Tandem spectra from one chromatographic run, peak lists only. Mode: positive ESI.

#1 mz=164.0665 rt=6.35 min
strong (>30%): 100.0242 118.0348
medium (5-30%): 82.0137 105.0335 115.0866 121.9577 123.0402 141.0508 149.0120
weak (<5%): 123.9546 131.0015

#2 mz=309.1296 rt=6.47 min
strong (>30%): 220.9062 309.1304
medium (5-30%): 137.0685 202.8956 221.9056 238.9167
weak (<5%): 59.0413 65.0878 67.0544 68.9697 69.0701 77.1071 183.2233 243.9209

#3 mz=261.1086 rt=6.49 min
strong (>30%): 261.1062
medium (5-30%): 72.0307 90.9767 113.0706 116.0708 172.9522 173.0237 195.9684 201.0719 217.0493 223.0886

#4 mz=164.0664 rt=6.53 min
strong (>30%): 100.0242 118.0348
medium (5-30%): 82.0137 105.0334 115.0866 123.0402 141.0508 149.0121
weak (<5%): 121.9578 123.9548 131.0015 132.0494

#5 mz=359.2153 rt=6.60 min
strong (>30%): 359.2168
medium (5-30%): 217.0495 221.9960 231.0970
weak (<5%): 109.1013 137.0681 210.1454 221.0428 233.8308 249.1093

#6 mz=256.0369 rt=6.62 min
strong (>30%): 113.0710 171.0213 187.0166 189.0324 215.0112
medium (5-30%): 170.0243 191.0437 205.0264 209.0532 212.0482 214.9732 232.9843 233.0223
weak (<5%): 228.0424

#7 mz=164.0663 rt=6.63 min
strong (>30%): 100.0243 118.0349
medium (5-30%): 82.0138 105.0335 115.0866 123.0402 141.0509 149.0122
weak (<5%): 121.9577 123.9546 131.0015 132.0493

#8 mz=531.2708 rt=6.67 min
strong (>30%): 429.1929
medium (5-30%): 373.1668 391.1769 409.1658 411.1830 413.1987 431.2085 447.2028 449.1998 467.2118
weak (<5%): 174.9901 203.0214 337.1447 393.1841

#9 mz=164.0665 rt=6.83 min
strong (>30%): 100.0243 118.0349
medium (5-30%): 82.0138 105.0335 115.0865 123.0402 141.0507 149.0121
weak (<5%): 121.9576 123.9546 131.0017

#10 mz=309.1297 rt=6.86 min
strong (>30%): 220.9058 309.1305
medium (5-30%): 202.8951 221.9057 243.9221
weak (<5%): 90.9768 113.0708 114.1418 137.0688 203.8964 226.9135 238.9175 244.9200 301.7067

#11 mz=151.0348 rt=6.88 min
strong (>30%): 88.0042 97.0095 108.0563 111.0202 113.0708 119.0635 128.0192
medium (5-30%): 78.9992 87.0041 100.0242 113.9635 115.9641 133.9749 138.9802

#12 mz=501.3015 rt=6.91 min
strong (>30%): 501.3028
medium (5-30%): 195.0030 269.0107 287.0217
weak (<5%): 56.9653 65.9622 189.0546 201.1157 201.9758 203.0531 419.1864 437.1967 438.0527

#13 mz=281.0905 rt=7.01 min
strong (>30%): 199.0388 217.0493
medium (5-30%): 84.9597 235.0598 240.0652
weak (<5%): 102.9702 189.0550

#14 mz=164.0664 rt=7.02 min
strong (>30%): 100.0242 118.0349
medium (5-30%): 82.0138 105.0335 115.0866 123.0402 141.0505 149.0121
weak (<5%): 121.9580 131.0015

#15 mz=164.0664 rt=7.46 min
strong (>30%): 100.0243 118.0349
medium (5-30%): 82.0138 105.0334 115.0866 123.0402 141.0508 149.0120
weak (<5%): 131.0017

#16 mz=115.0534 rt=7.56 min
strong (>30%): 58.0654 87.0916
medium (5-30%): 56.0498

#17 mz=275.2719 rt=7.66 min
strong (>30%): 81.0699 95.0855 109.1013 121.1014 123.1170 135.1169 149.1325 163.1482 275.2760
medium (5-30%): 83.0855 93.0697 97.1012 107.0855 177.1634

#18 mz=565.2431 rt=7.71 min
strong (>30%): 565.2427
medium (5-30%): 62.9696 142.8641 417.0471 537.2493

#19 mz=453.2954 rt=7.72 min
strong (>30%): 371.1616 393.2369 453.2969
medium (5-30%): 339.2207 353.2448 394.2405
weak (<5%): 71.0854 94.0059 144.8857 184.1698 410.9046

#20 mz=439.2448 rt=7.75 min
strong (>30%): 189.0055 271.0837 357.1467
medium (5-30%): 185.0103 199.0260 203.0213 213.0416 215.0574 289.0941 299.1144 337.1663 339.1827 373.1878 397.1983

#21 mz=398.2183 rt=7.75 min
strong (>30%): 357.1464
medium (5-30%): 115.9640
weak (<5%): 121.1011 133.9745 158.9056 217.0558 392.4102

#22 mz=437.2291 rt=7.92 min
strong (>30%): 215.0574 271.0835 373.1877
medium (5-30%): 173.0109 185.0104 189.0055 203.0208 257.0691 284.0908 289.0942 297.0993 299.1151 312.1102 355.1819

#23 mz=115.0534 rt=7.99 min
strong (>30%): 58.0654 87.0916
medium (5-30%): 56.0498

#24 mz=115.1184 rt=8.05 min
strong (>30%): 58.0654 87.0916
medium (5-30%): 56.0498

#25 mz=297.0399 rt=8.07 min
strong (>30%): 113.0709 171.0214 187.0163 215.0111 228.0193 233.0216
medium (5-30%): 189.0320 201.0724 205.0266 212.0475 230.0346 251.0356 256.0374 274.0250

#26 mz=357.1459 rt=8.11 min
strong (>30%): 113.0711 315.2283
medium (5-30%): 80.9478 90.1045 153.1119 251.8660 269.8964 271.2012 292.9101 332.9465

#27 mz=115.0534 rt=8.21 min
strong (>30%): 58.0654 87.0916
medium (5-30%): 56.0498

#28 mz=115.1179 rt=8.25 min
strong (>30%): 58.0654 87.0916
medium (5-30%): 56.0498

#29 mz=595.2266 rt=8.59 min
strong (>30%): 595.2273
medium (5-30%): 62.9820 162.1307 577.2181
weak (<5%): 390.7786 496.2167

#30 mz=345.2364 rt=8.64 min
strong (>30%): 62.9818 90.9766 345.2374
medium (5-30%): 62.9790 200.2339 310.7305
weak (<5%): 52.8957

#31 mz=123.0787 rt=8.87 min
strong (>30%): 82.0525
medium (5-30%): 123.0791

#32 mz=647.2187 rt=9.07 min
strong (>30%): 561.2234 579.2352 583.2058
medium (5-30%): 221.0887 442.4517 601.2183

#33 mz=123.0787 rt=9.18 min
strong (>30%): 82.0526
weak (<5%): 77.9417 78.0094 123.0793

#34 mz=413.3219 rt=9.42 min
strong (>30%): 413.3240
medium (5-30%): 371.1618 372.1647
weak (<5%): 90.9764 241.2066 241.2968 356.4274 365.2063

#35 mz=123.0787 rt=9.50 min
strong (>30%): 82.0525
medium (5-30%): 123.0789
weak (<5%): 81.0447

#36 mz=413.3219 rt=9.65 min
strong (>30%): 413.3233
medium (5-30%): 371.1619 372.1662
weak (<5%): 64.9666 87.9119 98.0040 155.0631 242.9677

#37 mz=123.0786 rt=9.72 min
strong (>30%): 82.0525
weak (<5%): 81.0447 123.0788

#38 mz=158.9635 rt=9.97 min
strong (>30%): 90.9767
weak (<5%): 118.0398 132.0559

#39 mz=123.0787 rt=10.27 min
strong (>30%): 82.0526
weak (<5%): 81.0447 123.0792

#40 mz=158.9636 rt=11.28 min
strong (>30%): 90.9766
weak (<5%): 58.0655

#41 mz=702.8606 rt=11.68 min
strong (>30%): 158.9640 226.9513
medium (5-30%): 90.9766

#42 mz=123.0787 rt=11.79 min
strong (>30%): 82.0526
weak (<5%): 83.0603 123.0794

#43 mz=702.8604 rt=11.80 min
strong (>30%): 158.9641 226.9513
medium (5-30%): 90.9766

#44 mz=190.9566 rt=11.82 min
strong (>30%): 108.9043 149.9308
medium (5-30%): 167.9410
weak (<5%): 107.9668 190.9574

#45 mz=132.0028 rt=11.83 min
strong (>30%): 90.9766
medium (5-30%): 74.0601 88.0043

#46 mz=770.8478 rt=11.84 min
strong (>30%): 226.9512
medium (5-30%): 90.9765 158.9640
weak (<5%): 195.0032 362.9268

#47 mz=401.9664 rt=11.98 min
strong (>30%): 215.0111 233.0217
medium (5-30%): 113.0709 171.0214 187.0164 189.0319 256.0376 264.8724 282.8830
weak (<5%): 205.0269 212.0479 213.0158

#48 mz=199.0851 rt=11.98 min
strong (>30%): 115.9639
medium (5-30%): 74.9375 117.9594 133.9744 135.9700 156.9905
weak (<5%): 116.9674

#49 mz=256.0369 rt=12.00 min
strong (>30%): 113.0709 171.0214 187.0163 189.0320 215.0111
medium (5-30%): 205.0268 212.0479 233.0217
weak (<5%): 85.0760 170.0246 173.0011 191.0116 256.0385

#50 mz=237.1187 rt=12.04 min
strong (>30%): 173.0771 191.0875
medium (5-30%): 125.9642 154.9669 172.9774 190.9880 196.0931 214.1034
weak (<5%): 131.0015 131.9512 149.9615 150.9898 166.9852 194.9798

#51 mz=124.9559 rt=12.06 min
strong (>30%): 60.9579 81.0143 90.0196
medium (5-30%): 72.0090 83.0604 99.0248 102.0218
weak (<5%): 84.0114 101.0252 120.0325

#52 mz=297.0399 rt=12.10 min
strong (>30%): 113.0709 171.0212 201.0718 215.0110 228.0194
medium (5-30%): 170.0247 187.0162 189.0320 214.0153 224.0877 232.9274 233.0215 250.9381 274.0247

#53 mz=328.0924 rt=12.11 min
strong (>30%): 170.0246 214.0142 232.0250 235.8958 263.8919
medium (5-30%): 118.9672 186.0199 188.0354 240.8740 245.8801 255.0405 264.8684 282.8831 286.9068

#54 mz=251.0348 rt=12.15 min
strong (>30%): 113.0709
medium (5-30%): 137.0687 173.0004 186.9277 191.0117 204.9282 210.0322 226.8974 227.8967 227.9443 228.0191
weak (<5%): 99.0553 200.9953 203.8813

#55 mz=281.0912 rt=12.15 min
strong (>30%): 199.0386 217.0492
medium (5-30%): 84.9595 235.0597 240.0650
weak (<5%): 102.9700 189.0543

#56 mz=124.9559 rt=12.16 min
strong (>30%): 60.9579 81.0143 90.0196
medium (5-30%): 72.0091 83.0603 99.0248
weak (<5%): 102.0220

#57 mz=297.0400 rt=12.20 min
strong (>30%): 113.0709 171.0215 187.0163 201.0719 215.0111 228.0196 233.0217
medium (5-30%): 189.0320 205.0267 212.0478 214.9737 232.9270 256.0374 274.0247

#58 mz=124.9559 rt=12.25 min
strong (>30%): 60.9579 81.0143 90.0196
medium (5-30%): 72.0092 83.0605 99.0248 102.0220
weak (<5%): 59.9611 69.0702 79.0541 83.9298 84.0445 89.0213

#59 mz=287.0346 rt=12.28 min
strong (>30%): 204.9825 222.9930
medium (5-30%): 246.0090
weak (<5%): 221.9961

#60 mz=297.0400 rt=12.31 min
strong (>30%): 113.0709 171.0214 187.0164 215.0111 228.0196 233.0216
medium (5-30%): 189.0319 201.0719 205.0269 212.0481 214.9767 231.8990 256.0380 274.0251

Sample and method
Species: Pan troglodytes
Acquired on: Q Exactive
Study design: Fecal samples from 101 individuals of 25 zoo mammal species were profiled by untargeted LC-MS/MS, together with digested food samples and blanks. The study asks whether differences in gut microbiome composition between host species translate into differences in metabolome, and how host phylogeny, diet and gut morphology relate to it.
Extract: 50% methanol
Material: feces
Method: LC-MS/MS, Q Exactive, DDA
Title: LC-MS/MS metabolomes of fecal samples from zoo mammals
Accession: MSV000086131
